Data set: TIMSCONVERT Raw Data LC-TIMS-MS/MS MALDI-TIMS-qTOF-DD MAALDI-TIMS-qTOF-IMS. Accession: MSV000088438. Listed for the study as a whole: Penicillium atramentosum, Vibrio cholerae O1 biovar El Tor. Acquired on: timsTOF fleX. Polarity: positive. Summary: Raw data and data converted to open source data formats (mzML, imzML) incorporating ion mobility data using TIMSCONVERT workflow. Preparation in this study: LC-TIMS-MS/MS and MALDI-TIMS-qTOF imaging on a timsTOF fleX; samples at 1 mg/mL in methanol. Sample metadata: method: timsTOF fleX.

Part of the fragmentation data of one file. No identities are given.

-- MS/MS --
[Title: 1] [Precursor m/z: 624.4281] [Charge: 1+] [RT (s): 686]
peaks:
m/z 133.0870 intensité 100,
m/z 102.0694 intensité 90,
m/z 133.0888 intensité 83,
m/z 103.0777 intensité 78,
m/z 541.0032 intensité 72,
m/z 391.4700 intensité 72,
m/z 135.1054 intensité 71,
m/z 145.1245 intensité 70,
m/z 117.0945 intensité 69,
m/z 620.9281 intensité 68,
m/z 322.7380 intensité 59,
m/z 345.7137 intensité 59,
m/z 557.3452 intensité 58,
m/z 375.7570 intensité 58

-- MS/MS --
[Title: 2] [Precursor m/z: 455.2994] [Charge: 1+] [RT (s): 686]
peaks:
m/z 149.0977 intensité 100,
m/z 279.1617 intensité 99,
m/z 149.0996 intensité 73,
m/z 163.0742 intensité 59,
m/z 105.0703 intensité 58,
m/z 119.0883 intensité 49,
m/z 159.1189 intensité 45,
m/z 223.1064 intensité 44,
m/z 121.1023 intensité 44,
m/z 179.1077 intensité 41,
m/z 279.1644 intensité 40,
m/z 327.2162 intensité 39,
m/z 107.0869 intensité 37,
m/z 280.1660 intensité 35

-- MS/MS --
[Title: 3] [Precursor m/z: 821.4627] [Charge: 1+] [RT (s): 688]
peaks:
m/z 821.4688 intensité 100,
m/z 821.4733 intensité 68,
m/z 416.7729 intensité 53,
m/z 141.0941 intensité 38,
m/z 821.4597 intensité 31,
m/z 771.8668 intensité 30,
m/z 475.2379 intensité 28,
m/z 133.0870 intensité 23,
m/z 763.4691 intensité 23,
m/z 505.3617 intensité 22,
m/z 788.4229 intensité 18,
m/z 819.5676 intensité 16,
m/z 636.3962 intensité 16,
m/z 768.4549 intensité 14

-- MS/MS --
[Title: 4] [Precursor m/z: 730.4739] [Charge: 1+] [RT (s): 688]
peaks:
m/z 639.3776 intensité 100,
m/z 639.3737 intensité 91,
m/z 639.3696 intensité 34,
m/z 730.4741 intensité 33,
m/z 640.3770 intensité 32,
m/z 639.3817 intensité 26,
m/z 537.3045 intensité 24,
m/z 681.4239 intensité 23,
m/z 640.3730 intensité 21,
m/z 640.3810 intensité 20,
m/z 641.3811 intensité 18,
m/z 730.4827 intensité 17,
m/z 730.4698 intensité 16,
m/z 640.3850 intensité 15

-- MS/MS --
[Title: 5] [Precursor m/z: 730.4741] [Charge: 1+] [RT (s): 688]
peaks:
m/z 639.3737 intensité 100,
m/z 730.4741 intensité 49,
m/z 640.3810 intensité 31,
m/z 681.4239 intensité 26,
m/z 579.3529 intensité 24,
m/z 537.3118 intensité 23,
m/z 713.4520 intensité 19,
m/z 640.3890 intensité 17,
m/z 505.2800 intensité 17,
m/z 681.4115 intensité 14,
m/z 611.3806 intensité 14,
m/z 641.3811 intensité 13,
m/z 653.4274 intensité 10,
m/z 682.4184 intensité 10

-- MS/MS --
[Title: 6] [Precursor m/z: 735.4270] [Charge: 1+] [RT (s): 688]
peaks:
m/z 735.4326 intensité 100,
m/z 733.5482 intensité 26,
m/z 735.4197 intensité 19,
m/z 101.0613 intensité 9,
m/z 102.0567 intensité 7,
m/z 241.1163 intensité 7,
m/z 656.5253 intensité 6,
m/z 569.3699 intensité 6,
m/z 149.1363 intensité 5,
m/z 733.5140 intensité 5,
m/z 289.1480 intensité 5,
m/z 541.3267 intensité 5,
m/z 675.4186 intensité 5,
m/z 718.4287 intensité 5

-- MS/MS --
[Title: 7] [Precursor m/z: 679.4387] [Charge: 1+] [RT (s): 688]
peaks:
m/z 679.4412 intensité 100,
m/z 679.4453 intensité 44,
m/z 679.4370 intensité 39,
m/z 679.4329 intensité 21,
m/z 190.0930 intensité 12,
m/z 538.3967 intensité 12,
m/z 133.0888 intensité 11,
m/z 105.0347 intensité 11,
m/z 111.0860 intensité 11,
m/z 97.1022 intensité 11,
m/z 143.1098 intensité 10,
m/z 135.0816 intensité 10,
m/z 136.0531 intensité 9,
m/z 127.0766 intensité 9

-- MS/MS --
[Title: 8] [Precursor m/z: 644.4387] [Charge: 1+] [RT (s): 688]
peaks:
m/z 567.3920 intensité 100,
m/z 553.3381 intensité 80,
m/z 511.3331 intensité 74,
m/z 553.3419 intensité 70,
m/z 567.3958 intensité 67,
m/z 511.3260 intensité 66,
m/z 107.0264 intensité 47,
m/z 553.3344 intensité 40,
m/z 511.3296 intensité 39,
m/z 567.3845 intensité 37,
m/z 512.3377 intensité 34,
m/z 512.3342 intensité 33,
m/z 568.3975 intensité 30,
m/z 437.2657 intensité 29

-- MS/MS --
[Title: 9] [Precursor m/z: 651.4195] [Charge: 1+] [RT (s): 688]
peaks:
m/z 651.4213 intensité 100,
m/z 649.4666 intensité 27,
m/z 649.4586 intensité 11,
m/z 649.3942 intensité 9,
m/z 197.0647 intensité 8,
m/z 109.0253 intensité 7,
m/z 110.0259 intensité 6,
m/z 579.3568 intensité 6,
m/z 101.0629 intensité 6,
m/z 97.1007 intensité 6,
m/z 649.5109 intensité 5,
m/z 330.3079 intensité 5,
m/z 436.2287 intensité 5,
m/z 611.2790 intensité 5

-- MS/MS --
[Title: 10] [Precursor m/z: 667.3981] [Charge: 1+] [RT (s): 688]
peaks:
m/z 667.3972 intensité 100,
m/z 145.1226 intensité 48,
m/z 337.2047 intensité 32,
m/z 667.3931 intensité 32,
m/z 109.0781 intensité 31,
m/z 396.1771 intensité 30,
m/z 145.1245 intensité 25,
m/z 465.2523 intensité 23,
m/z 494.2791 intensité 23,
m/z 665.3738 intensité 23,
m/z 596.3217 intensité 23,
m/z 613.3945 intensité 22,
m/z 667.3890 intensité 22,
m/z 393.1884 intensité 22

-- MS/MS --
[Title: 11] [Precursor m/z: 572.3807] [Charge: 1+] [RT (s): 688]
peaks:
m/z 481.2822 intensité 100,
m/z 407.2114 intensité 54,
m/z 481.2787 intensité 51,
m/z 463.2672 intensité 47,
m/z 407.2082 intensité 41,
m/z 379.2111 intensité 41,
m/z 407.2050 intensité 31,
m/z 481.2891 intensité 27,
m/z 231.0573 intensité 26,
m/z 395.2215 intensité 25,
m/z 481.2752 intensité 25,
m/z 351.1471 intensité 24,
m/z 463.2706 intensité 21,
m/z 151.1151 intensité 20

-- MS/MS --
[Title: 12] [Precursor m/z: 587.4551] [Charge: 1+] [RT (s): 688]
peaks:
m/z 587.4524 intensité 100,
m/z 587.4562 intensité 98,
m/z 286.2853 intensité 32,
m/z 285.1341 intensité 22,
m/z 391.1949 intensité 21,
m/z 368.2502 intensité 20,
m/z 329.3034 intensité 20,
m/z 121.1058 intensité 20,
m/z 151.0549 intensité 20,
m/z 587.4485 intensité 19,
m/z 283.1336 intensité 18,
m/z 99.1183 intensité 18,
m/z 145.0902 intensité 18,
m/z 155.0922 intensité 18

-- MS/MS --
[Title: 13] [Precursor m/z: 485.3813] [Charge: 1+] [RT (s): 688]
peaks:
m/z 485.3851 intensité 100,
m/z 485.3817 intensité 77,
m/z 442.3195 intensité 2,
m/z 125.1016 intensité 1,
m/z 111.1176 intensité 1,
m/z 265.2534 intensité 1

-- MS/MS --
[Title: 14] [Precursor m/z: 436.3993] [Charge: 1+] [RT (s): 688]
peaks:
m/z 419.3771 intensité 100,
m/z 419.3804 intensité 56,
m/z 419.3836 intensité 31,
m/z 420.3777 intensité 24,
m/z 419.3739 intensité 23,
m/z 420.3745 intensité 21,
m/z 133.0870 intensité 15,
m/z 177.1168 intensité 14,
m/z 419.3674 intensité 14,
m/z 195.1240 intensité 13,
m/z 420.3907 intensité 13,
m/z 113.1306 intensité 12,
m/z 151.0976 intensité 11,
m/z 117.0928 intensité 11

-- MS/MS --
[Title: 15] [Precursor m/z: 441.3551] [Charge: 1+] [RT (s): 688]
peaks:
m/z 441.3596 intensité 100,
m/z 441.3562 intensité 72,
m/z 133.0998 intensité 2,
m/z 103.0392 intensité 1,
m/z 187.1112 intensité 1,
m/z 341.2766 intensité 1,
m/z 165.1289 intensité 1,
m/z 389.3405 intensité 1

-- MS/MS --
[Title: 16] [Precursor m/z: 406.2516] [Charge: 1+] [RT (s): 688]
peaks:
m/z 406.2552 intensité 100,
m/z 406.2521 intensité 33,
m/z 196.1142 intensité 22,
m/z 390.2234 intensité 10,
m/z 120.0854 intensité 8,
m/z 196.1075 intensité 8,
m/z 134.0989 intensité 8,
m/z 390.2297 intensité 7,
m/z 391.2355 intensité 7,
m/z 104.0604 intensité 6,
m/z 119.1038 intensité 6,
m/z 180.0798 intensité 6,
m/z 391.2261 intensité 6,
m/z 119.0866 intensité 5

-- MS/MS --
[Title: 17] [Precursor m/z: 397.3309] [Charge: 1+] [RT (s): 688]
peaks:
m/z 397.3323 intensité 100,
m/z 397.3354 intensité 33,
m/z 397.3292 intensité 27,
m/z 397.3260 intensité 13,
m/z 134.0714 intensité 3,
m/z 160.1232 intensité 2,
m/z 126.1377 intensité 2,
m/z 261.2510 intensité 2,
m/z 114.9684 intensité 2,
m/z 142.9926 intensité 2,
m/z 148.1229 intensité 2,
m/z 315.1662 intensité 2,
m/z 189.0226 intensité 1,
m/z 127.1104 intensité 1

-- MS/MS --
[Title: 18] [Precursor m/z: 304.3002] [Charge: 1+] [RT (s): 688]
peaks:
m/z 304.3035 intensité 100,
m/z 304.2979 intensité 28,
m/z 212.2402 intensité 11

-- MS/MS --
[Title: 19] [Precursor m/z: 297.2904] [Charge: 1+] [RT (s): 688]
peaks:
m/z 297.2901 intensité 100,
m/z 109.1045 intensité 48,
m/z 95.0853 intensité 40,
m/z 125.1352 intensité 17,
m/z 254.2893 intensité 8

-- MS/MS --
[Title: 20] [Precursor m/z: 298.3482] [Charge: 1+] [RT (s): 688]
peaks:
m/z 298.3510 intensité 100,
m/z 153.1285 intensité 12,
m/z 256.2663 intensité 9,
m/z 186.2238 intensité 8,
m/z 253.2295 intensité 7,
m/z 257.2639 intensité 7,
m/z 109.1045 intensité 5,
m/z 121.1006 intensité 1

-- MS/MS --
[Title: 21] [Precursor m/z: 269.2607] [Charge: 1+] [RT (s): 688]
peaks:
m/z 186.2238 intensité 100,
m/z 186.2260 intensité 54,
m/z 186.2281 intensité 37,
m/z 186.2217 intensité 32,
m/z 102.1285 intensité 19,
m/z 100.1135 intensité 15,
m/z 111.1193 intensité 14,
m/z 186.2303 intensité 13,
m/z 97.1038 intensité 12,
m/z 233.0095 intensité 12,
m/z 228.2340 intensité 12,
m/z 114.1295 intensité 11,
m/z 184.2087 intensité 11,
m/z 269.2628 intensité 11

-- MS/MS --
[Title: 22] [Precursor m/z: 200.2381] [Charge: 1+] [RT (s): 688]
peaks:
m/z 200.2408 intensité 100,
m/z 200.2386 intensité 86,
m/z 116.1457 intensité 10,
m/z 116.1474 intensité 4,
m/z 116.1440 intensité 4,
m/z 116.1423 intensité 4,
m/z 114.1312 intensité 1

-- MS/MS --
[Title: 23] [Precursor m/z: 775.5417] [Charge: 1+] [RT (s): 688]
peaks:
m/z 133.0870 intensité 100,
m/z 103.0761 intensité 76,
m/z 133.0907 intensité 76,
m/z 343.2500 intensité 70,
m/z 773.4658 intensité 69,
m/z 266.1833 intensité 63,
m/z 259.1710 intensité 62,
m/z 261.2076 intensité 60,
m/z 145.1245 intensité 58,
m/z 519.3544 intensité 55,
m/z 203.1651 intensité 54,
m/z 140.0954 intensité 48,
m/z 145.1264 intensité 48,
m/z 190.1519 intensité 48

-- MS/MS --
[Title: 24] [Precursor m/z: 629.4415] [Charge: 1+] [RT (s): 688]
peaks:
m/z 437.2525 intensité 100,
m/z 197.0980 intensité 69,
m/z 438.2576 intensité 68,
m/z 329.3091 intensité 64,
m/z 483.3714 intensité 62,
m/z 539.3210 intensité 61,
m/z 363.1882 intensité 52,
m/z 536.3525 intensité 50,
m/z 117.0945 intensité 50,
m/z 555.3510 intensité 50,
m/z 111.0460 intensité 47,
m/z 539.3174 intensité 46,
m/z 164.1111 intensité 45,
m/z 100.0788 intensité 43

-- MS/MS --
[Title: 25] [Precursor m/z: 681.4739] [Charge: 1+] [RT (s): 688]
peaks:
m/z 679.4370 intensité 100,
m/z 103.0777 intensité 95,
m/z 679.9438 intensité 87,
m/z 679.6924 intensité 86,
m/z 145.1264 intensité 80,
m/z 101.0979 intensité 73,
m/z 537.9274 intensité 65,
m/z 679.7007 intensité 60,
m/z 103.0793 intensité 57,
m/z 679.9396 intensité 54,
m/z 412.2686 intensité 53,
m/z 679.6801 intensité 52,
m/z 491.9911 intensité 47,
m/z 131.1073 intensité 47

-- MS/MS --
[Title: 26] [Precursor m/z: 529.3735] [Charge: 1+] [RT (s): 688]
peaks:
m/z 177.0916 intensité 100,
m/z 195.1041 intensité 86,
m/z 399.2466 intensité 69,
m/z 135.0834 intensité 66,
m/z 269.1046 intensité 58,
m/z 326.1708 intensité 52,
m/z 325.1670 intensité 51,
m/z 149.0977 intensité 48,
m/z 179.1077 intensité 48,
m/z 427.2942 intensité 46,
m/z 455.3087 intensité 46,
m/z 122.1043 intensité 45,
m/z 354.2335 intensité 41,
m/z 269.0995 intensité 39

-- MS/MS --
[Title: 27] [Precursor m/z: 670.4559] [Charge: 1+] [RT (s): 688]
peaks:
m/z 670.4584 intensité 100,
m/z 670.4625 intensité 20,
m/z 668.4794 intensité 17,
m/z 103.0761 intensité 13,
m/z 392.2583 intensité 11,
m/z 660.4709 intensité 10,
m/z 667.1073 intensité 10,
m/z 145.1245 intensité 10,
m/z 345.7166 intensité 9,
m/z 512.9997 intensité 9,
m/z 244.1686 intensité 8,
m/z 117.0928 intensité 8,
m/z 386.2970 intensité 8,
m/z 332.7392 intensité 8

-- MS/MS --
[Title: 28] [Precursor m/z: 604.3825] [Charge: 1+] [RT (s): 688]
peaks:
m/z 177.1295 intensité 100,
m/z 263.1677 intensité 94,
m/z 604.3909 intensité 54,
m/z 604.3831 intensité 52,
m/z 604.3870 intensité 39,
m/z 177.1316 intensité 38,
m/z 163.0762 intensité 33,
m/z 121.0658 intensité 32,
m/z 147.1034 intensité 30,
m/z 177.1274 intensité 24,
m/z 163.0802 intensité 24,
m/z 133.0888 intensité 22,
m/z 121.0676 intensité 21,
m/z 476.2374 intensité 21

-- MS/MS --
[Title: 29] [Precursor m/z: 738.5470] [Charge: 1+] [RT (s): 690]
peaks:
m/z 558.4948 intensité 100,
m/z 720.5481 intensité 70,
m/z 200.2408 intensité 66,
m/z 558.4910 intensité 59,
m/z 720.5438 intensité 56,
m/z 131.0874 intensité 56,
m/z 173.1352 intensité 55,
m/z 558.4873 intensité 50,
m/z 97.0306 intensité 39,
m/z 577.5059 intensité 39,
m/z 130.1609 intensité 37,
m/z 136.1231 intensité 34,
m/z 162.0949 intensité 34,
m/z 558.4799 intensité 33

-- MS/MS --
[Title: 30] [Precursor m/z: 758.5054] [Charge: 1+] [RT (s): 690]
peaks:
m/z 758.5126 intensité 100,
m/z 758.5038 intensité 75,
m/z 130.1609 intensité 43,
m/z 758.5082 intensité 39,
m/z 130.1627 intensité 33,
m/z 123.1175 intensité 24,
m/z 141.0923 intensité 18,
m/z 298.1654 intensité 17,
m/z 743.4554 intensité 16,
m/z 200.2363 intensité 16,
m/z 102.0918 intensité 14,
m/z 123.0842 intensité 14,
m/z 133.0852 intensité 13,
m/z 585.3859 intensité 13

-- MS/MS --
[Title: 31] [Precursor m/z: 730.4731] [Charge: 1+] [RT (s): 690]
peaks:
m/z 639.3737 intensité 100,
m/z 640.3810 intensité 54,
m/z 639.3696 intensité 48,
m/z 640.3770 intensité 45,
m/z 639.3776 intensité 45,
m/z 681.4197 intensité 33,
m/z 681.4280 intensité 33,
m/z 730.4784 intensité 26,
m/z 611.3845 intensité 23,
m/z 597.3602 intensité 22,
m/z 640.3730 intensité 20,
m/z 537.3155 intensité 20,
m/z 611.3806 intensité 17,
m/z 730.4698 intensité 17

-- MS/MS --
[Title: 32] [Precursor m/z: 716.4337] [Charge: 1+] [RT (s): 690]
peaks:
m/z 716.4393 intensité 100,
m/z 716.4351 intensité 48,
m/z 716.4435 intensité 41,
m/z 716.4308 intensité 23,
m/z 640.3770 intensité 17,
m/z 716.4266 intensité 16,
m/z 581.3706 intensité 14,
m/z 133.0888 intensité 13,
m/z 464.2405 intensité 11,
m/z 139.0387 intensité 10,
m/z 526.3101 intensité 10,
m/z 538.3123 intensité 10,
m/z 641.3971 intensité 10,
m/z 506.2857 intensité 9

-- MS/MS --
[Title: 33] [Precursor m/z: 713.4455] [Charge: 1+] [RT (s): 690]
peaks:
m/z 639.3776 intensité 100,
m/z 639.3737 intensité 80,
m/z 620.3770 intensité 71,
m/z 621.3849 intensité 66,
m/z 620.3887 intensité 51,
m/z 505.2871 intensité 47,
m/z 681.4239 intensité 43,
m/z 579.3453 intensité 38,
m/z 579.3605 intensité 38,
m/z 505.2835 intensité 34,
m/z 621.3810 intensité 31,
m/z 611.3806 intensité 30,
m/z 505.2800 intensité 30,
m/z 579.3529 intensité 28

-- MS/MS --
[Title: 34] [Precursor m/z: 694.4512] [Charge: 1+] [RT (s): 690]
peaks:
m/z 620.3809 intensité 100,
m/z 490.2470 intensité 63,
m/z 620.3887 intensité 49,
m/z 490.2575 intensité 36,
m/z 621.3928 intensité 36,
m/z 620.3848 intensité 35,
m/z 518.3105 intensité 32,
m/z 518.3177 intensité 32,
m/z 620.3691 intensité 29,
m/z 119.0831 intensité 29,
m/z 434.1881 intensité 28,
m/z 518.3069 intensité 27,
m/z 360.1230 intensité 26,
m/z 490.3170 intensité 25

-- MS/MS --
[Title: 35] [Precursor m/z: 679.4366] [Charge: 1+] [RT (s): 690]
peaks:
m/z 679.4412 intensité 100,
m/z 679.4453 intensité 77,
m/z 504.3214 intensité 14,
m/z 679.4370 intensité 14,
m/z 125.0980 intensité 13,
m/z 277.1429 intensité 11,
m/z 382.2019 intensité 11,
m/z 193.0809 intensité 10,
m/z 470.3552 intensité 10,
m/z 533.2718 intensité 10,
m/z 141.0585 intensité 10,
m/z 123.1175 intensité 9,
m/z 125.0998 intensité 9,
m/z 335.1880 intensité 7

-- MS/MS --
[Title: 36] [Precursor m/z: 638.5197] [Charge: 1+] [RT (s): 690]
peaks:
m/z 638.5228 intensité 100,
m/z 211.0976 intensité 52,
m/z 109.1029 intensité 45,
m/z 141.0923 intensité 45,
m/z 636.3843 intensité 44,
m/z 99.0459 intensité 40,
m/z 147.0459 intensité 39,
m/z 638.5109 intensité 39,
m/z 638.5268 intensité 39,
m/z 367.1895 intensité 37,
m/z 437.2195 intensité 37,
m/z 97.1038 intensité 35,
m/z 565.3349 intensité 35,
m/z 413.1932 intensité 34

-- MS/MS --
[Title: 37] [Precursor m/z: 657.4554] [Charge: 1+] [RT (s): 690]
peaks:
m/z 383.2066 intensité 100,
m/z 383.2097 intensité 98,
m/z 483.3714 intensité 68,
m/z 469.3550 intensité 50,
m/z 111.0826 intensité 43,
m/z 213.1137 intensité 37,
m/z 171.1034 intensité 36,
m/z 401.2257 intensité 34,
m/z 97.1053 intensité 30,
m/z 384.2157 intensité 30,
m/z 139.0816 intensité 30,
m/z 111.0793 intensité 28,
m/z 139.0779 intensité 26,
m/z 469.3584 intensité 25

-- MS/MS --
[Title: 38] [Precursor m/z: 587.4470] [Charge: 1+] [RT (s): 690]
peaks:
m/z 587.4524 intensité 100,
m/z 587.4447 intensité 22,
m/z 587.4485 intensité 13,
m/z 195.0821 intensité 9,
m/z 217.1233 intensité 9,
m/z 425.2942 intensité 8,
m/z 111.0826 intensité 8,
m/z 389.1971 intensité 8,
m/z 117.0962 intensité 7,
m/z 151.0568 intensité 7,
m/z 110.0358 intensité 6,
m/z 427.2321 intensité 6,
m/z 109.0236 intensité 6,
m/z 271.2346 intensité 6

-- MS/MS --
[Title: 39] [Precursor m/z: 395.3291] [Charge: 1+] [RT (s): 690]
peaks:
m/z 395.3283 intensité 100,
m/z 395.3346 intensité 64,
m/z 395.3315 intensité 50,
m/z 105.0720 intensité 50,
m/z 119.0866 intensité 42,
m/z 125.1352 intensité 41,
m/z 125.1334 intensité 38,
m/z 280.2268 intensité 36,
m/z 395.3252 intensité 33,
m/z 131.0892 intensité 32,
m/z 251.1842 intensité 29,
m/z 251.1792 intensité 28,
m/z 169.1042 intensité 28,
m/z 271.2111 intensité 27

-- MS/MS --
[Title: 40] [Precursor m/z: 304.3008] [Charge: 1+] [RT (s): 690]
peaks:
m/z 304.3035 intensité 100,
m/z 304.2979 intensité 43,
m/z 99.1120 intensité 8,
m/z 212.2402 intensité 7,
m/z 212.2679 intensité 1

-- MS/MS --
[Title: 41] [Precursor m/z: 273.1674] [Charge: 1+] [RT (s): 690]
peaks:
m/z 273.1691 intensité 100,
m/z 237.0748 intensité 6,
m/z 153.1304 intensité 6,
m/z 135.1183 intensité 5,
m/z 113.0718 intensité 5,
m/z 127.9885 intensité 4,
m/z 127.9652 intensité 4,
m/z 119.0866 intensité 3,
m/z 256.2157 intensité 1

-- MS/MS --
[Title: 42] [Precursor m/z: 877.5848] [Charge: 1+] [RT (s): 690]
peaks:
m/z 877.5844 intensité 100,
m/z 877.5891 intensité 64,
m/z 617.4048 intensité 50,
m/z 877.5751 intensité 44,
m/z 877.5798 intensité 42,
m/z 877.5938 intensité 42,
m/z 822.4655 intensité 38,
m/z 235.1565 intensité 37,
m/z 875.4884 intensité 37,
m/z 100.1230 intensité 36,
m/z 147.1034 intensité 36,
m/z 634.3329 intensité 36,
m/z 774.4373 intensité 35,
m/z 875.6474 intensité 35

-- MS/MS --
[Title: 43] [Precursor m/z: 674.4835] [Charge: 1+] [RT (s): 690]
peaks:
m/z 157.0843 intensité 100,
m/z 97.1007 intensité 97,
m/z 401.2194 intensité 94,
m/z 639.4496 intensité 82,
m/z 401.2225 intensité 79,
m/z 133.0651 intensité 57,
m/z 568.3862 intensité 54,
m/z 383.2035 intensité 50,
m/z 674.4908 intensité 50,
m/z 383.2066 intensité 45,
m/z 111.0876 intensité 43,
m/z 125.1192 intensité 43,
m/z 172.1054 intensité 42,
m/z 224.1272 intensité 42

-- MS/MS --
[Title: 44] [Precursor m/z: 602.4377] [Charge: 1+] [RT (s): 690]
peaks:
m/z 602.4422 intensité 100,
m/z 107.0281 intensité 16,
m/z 109.0253 intensité 5,
m/z 151.0549 intensité 4,
m/z 133.0888 intensité 3,
m/z 585.4127 intensité 3,
m/z 99.1183 intensité 2,
m/z 195.0799 intensité 2,
m/z 117.0928 intensité 1,
m/z 153.0522 intensité 1,
m/z 329.3034 intensité 1,
m/z 389.1940 intensité 1,
m/z 97.1022 intensité 1,
m/z 285.2835 intensité 1

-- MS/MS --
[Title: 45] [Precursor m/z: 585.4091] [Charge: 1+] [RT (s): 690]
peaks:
m/z 195.0799 intensité 100,
m/z 285.2809 intensité 77,
m/z 329.3120 intensité 69,
m/z 389.2002 intensité 54,
m/z 283.1575 intensité 39,
m/z 117.0928 intensité 37,
m/z 151.0510 intensité 35,
m/z 583.4987 intensité 33,
m/z 438.2675 intensité 32,
m/z 113.1340 intensité 32,
m/z 107.0281 intensité 31,
m/z 151.0568 intensité 30,
m/z 111.1209 intensité 28,
m/z 389.2033 intensité 27

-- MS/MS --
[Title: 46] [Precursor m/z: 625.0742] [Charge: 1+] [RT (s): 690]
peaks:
m/z 133.0888 intensité 100,
m/z 625.0815 intensité 89,
m/z 625.0735 intensité 72,
m/z 623.4311 intensité 60,
m/z 625.0775 intensité 49,
m/z 617.7465 intensité 44,
m/z 618.0804 intensité 36,
m/z 232.1371 intensité 29,
m/z 623.4271 intensité 29,
m/z 618.0922 intensité 27,
m/z 618.4223 intensité 25,
m/z 117.0928 intensité 24,
m/z 309.1745 intensité 23,
m/z 133.0870 intensité 21

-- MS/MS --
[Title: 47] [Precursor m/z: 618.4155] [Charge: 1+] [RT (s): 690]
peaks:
m/z 329.8915 intensité 100,
m/z 102.0678 intensité 88,
m/z 101.0629 intensité 80,
m/z 449.9463 intensité 79,
m/z 145.1264 intensité 74,
m/z 177.1168 intensité 69,
m/z 370.9875 intensité 67,
m/z 439.2771 intensité 67,
m/z 117.0928 intensité 66,
m/z 613.4337 intensité 61,
m/z 335.8828 intensité 59,
m/z 610.4354 intensité 59,
m/z 303.1798 intensité 58,
m/z 537.8615 intensité 58

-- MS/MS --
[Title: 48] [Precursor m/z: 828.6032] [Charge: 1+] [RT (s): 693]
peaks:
m/z 171.1406 intensité 100,
m/z 828.6086 intensité 69,
m/z 828.6041 intensité 39,
m/z 828.5995 intensité 33,
m/z 828.6132 intensité 30,
m/z 171.1427 intensité 26,
m/z 171.1448 intensité 25,
m/z 227.2038 intensité 25,
m/z 828.5950 intensité 20,
m/z 739.4193 intensité 12,
m/z 172.1427 intensité 8,
m/z 199.1733 intensité 7,
m/z 229.2114 intensité 7,
m/z 159.1110 intensité 7

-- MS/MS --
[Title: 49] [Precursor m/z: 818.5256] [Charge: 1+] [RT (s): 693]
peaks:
m/z 816.4896 intensité 100,
m/z 818.5228 intensité 59,
m/z 816.4806 intensité 58,
m/z 739.4579 intensité 40,
m/z 670.4011 intensité 34,
m/z 102.0934 intensité 31,
m/z 816.5032 intensité 30,
m/z 784.4788 intensité 30,
m/z 816.4941 intensité 30,
m/z 527.2603 intensité 29,
m/z 816.5212 intensité 29,
m/z 405.1635 intensité 27,
m/z 105.1108 intensité 27,
m/z 816.5167 intensité 25

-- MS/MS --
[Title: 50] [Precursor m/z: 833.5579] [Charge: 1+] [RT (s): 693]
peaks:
m/z 833.5652 intensité 100,
m/z 441.9441 intensité 18,
m/z 831.6319 intensité 13,
m/z 831.5134 intensité 13,
m/z 97.0711 intensité 11,
m/z 118.1245 intensité 10,
m/z 409.2740 intensité 8,
m/z 488.3245 intensité 8,
m/z 101.0581 intensité 8,
m/z 716.4308 intensité 7,
m/z 787.5358 intensité 7,
m/z 754.4878 intensité 7,
m/z 435.2688 intensité 7,
m/z 119.1314 intensité 6

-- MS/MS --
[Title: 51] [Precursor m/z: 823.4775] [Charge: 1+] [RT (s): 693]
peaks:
m/z 823.4810 intensité 100,
m/z 821.4506 intensité 47,
m/z 823.4855 intensité 45,
m/z 209.1505 intensité 40,
m/z 821.6001 intensité 38,
m/z 494.8378 intensité 35,
m/z 542.6069 intensité 33,
m/z 101.0613 intensité 32,
m/z 336.2391 intensité 31,
m/z 493.8365 intensité 30,
m/z 823.4673 intensité 28,
m/z 99.0459 intensité 25,
m/z 821.4688 intensité 25,
m/z 678.9675 intensité 24

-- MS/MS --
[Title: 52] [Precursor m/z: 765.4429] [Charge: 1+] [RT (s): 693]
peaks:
m/z 765.4440 intensité 100,
m/z 765.4484 intensité 60,
m/z 765.4352 intensité 54,
m/z 765.4396 intensité 27,
m/z 765.4528 intensité 26,
m/z 199.1733 intensité 25,
m/z 692.3993 intensité 17,
m/z 429.2040 intensité 15,
m/z 185.1557 intensité 15,
m/z 165.0903 intensité 14,
m/z 238.1173 intensité 14,
m/z 356.1545 intensité 14,
m/z 156.1133 intensité 13,
m/z 304.2483 intensité 13

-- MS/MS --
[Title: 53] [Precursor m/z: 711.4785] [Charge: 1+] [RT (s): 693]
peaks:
m/z 620.3809 intensité 100,
m/z 620.3770 intensité 46,
m/z 621.3889 intensité 46,
m/z 620.3848 intensité 42,
m/z 639.3776 intensité 36,
m/z 579.3568 intensité 31,
m/z 620.3927 intensité 29,
m/z 620.3887 intensité 28,
m/z 505.2835 intensité 27,
m/z 711.4863 intensité 27,
m/z 620.3730 intensité 27,
m/z 538.3087 intensité 27,
m/z 505.2871 intensité 26,
m/z 622.3859 intensité 21

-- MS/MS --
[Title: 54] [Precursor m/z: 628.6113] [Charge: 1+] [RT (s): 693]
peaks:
m/z 628.6186 intensité 100,
m/z 628.6146 intensité 80,
m/z 628.6067 intensité 22,
m/z 628.6107 intensité 15,
m/z 200.2363 intensité 14,
m/z 605.6386 intensité 11,
m/z 626.5956 intensité 9,
m/z 557.3302 intensité 8,
m/z 626.6114 intensité 6,
m/z 379.2695 intensité 6

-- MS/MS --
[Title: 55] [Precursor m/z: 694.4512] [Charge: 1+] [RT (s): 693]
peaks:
m/z 620.3770 intensité 100,
m/z 490.2470 intensité 86,
m/z 620.3848 intensité 81,
m/z 490.2435 intensité 60,
m/z 620.3887 intensité 56,
m/z 518.3105 intensité 49,
m/z 518.3141 intensité 41,
m/z 518.3177 intensité 36,
m/z 620.3730 intensité 36,
m/z 360.1140 intensité 32,
m/z 109.1029 intensité 30,
m/z 200.0776 intensité 28,
m/z 592.3882 intensité 27,
m/z 212.1044 intensité 26

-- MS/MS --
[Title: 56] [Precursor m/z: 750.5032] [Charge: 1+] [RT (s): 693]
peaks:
m/z 101.0979 intensité 100,
m/z 145.1264 intensité 73,
m/z 103.0761 intensité 69,
m/z 413.2703 intensité 56,
m/z 145.1245 intensité 54,
m/z 203.1651 intensité 53,
m/z 151.0821 intensité 51,
m/z 379.2695 intensité 50,
m/z 395.7432 intensité 47,
m/z 133.0870 intensité 46,
m/z 101.0947 intensité 45,
m/z 129.0939 intensité 44,
m/z 145.1283 intensité 44,
m/z 502.3218 intensité 44

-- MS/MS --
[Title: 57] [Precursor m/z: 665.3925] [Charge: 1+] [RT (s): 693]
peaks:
m/z 663.4146 intensité 100,
m/z 665.3942 intensité 89,
m/z 665.3860 intensité 79,
m/z 663.4105 intensité 71,
m/z 155.0528 intensité 65,
m/z 245.2291 intensité 62,
m/z 491.2762 intensité 59,
m/z 663.4512 intensité 58,
m/z 663.4023 intensité 54,
m/z 584.4839 intensité 50,
m/z 365.2360 intensité 46,
m/z 273.2501 intensité 42,
m/z 665.3983 intensité 42,
m/z 607.4094 intensité 41

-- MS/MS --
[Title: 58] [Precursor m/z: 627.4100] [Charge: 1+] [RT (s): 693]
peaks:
m/z 511.3260 intensité 100,
m/z 437.2558 intensité 99,
m/z 437.2591 intensité 82,
m/z 553.3381 intensité 79,
m/z 437.2525 intensité 77,
m/z 437.2492 intensité 71,
m/z 553.3530 intensité 69,
m/z 377.1950 intensité 64,
m/z 451.2713 intensité 51,
m/z 525.3498 intensité 50,
m/z 567.3882 intensité 49,
m/z 419.2509 intensité 48,
m/z 419.2477 intensité 47,
m/z 493.3169 intensité 47

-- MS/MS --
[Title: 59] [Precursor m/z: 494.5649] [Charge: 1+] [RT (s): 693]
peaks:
m/z 494.5707 intensité 100,
m/z 494.5742 intensité 78,
m/z 494.5672 intensité 77,
m/z 494.5637 intensité 42,
m/z 494.5777 intensité 15

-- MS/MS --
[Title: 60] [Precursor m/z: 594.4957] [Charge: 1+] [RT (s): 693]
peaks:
m/z 594.4979 intensité 100,
m/z 594.4940 intensité 69,
m/z 577.4678 intensité 41,
m/z 594.4901 intensité 36,
m/z 578.4670 intensité 26,
m/z 109.1029 intensité 23,
m/z 149.0630 intensité 23,
m/z 133.0888 intensité 22,
m/z 181.0545 intensité 20,
m/z 95.0884 intensité 19,
m/z 575.4683 intensité 19,
m/z 355.2842 intensité 17,
m/z 311.1505 intensité 17,
m/z 577.4755 intensité 17
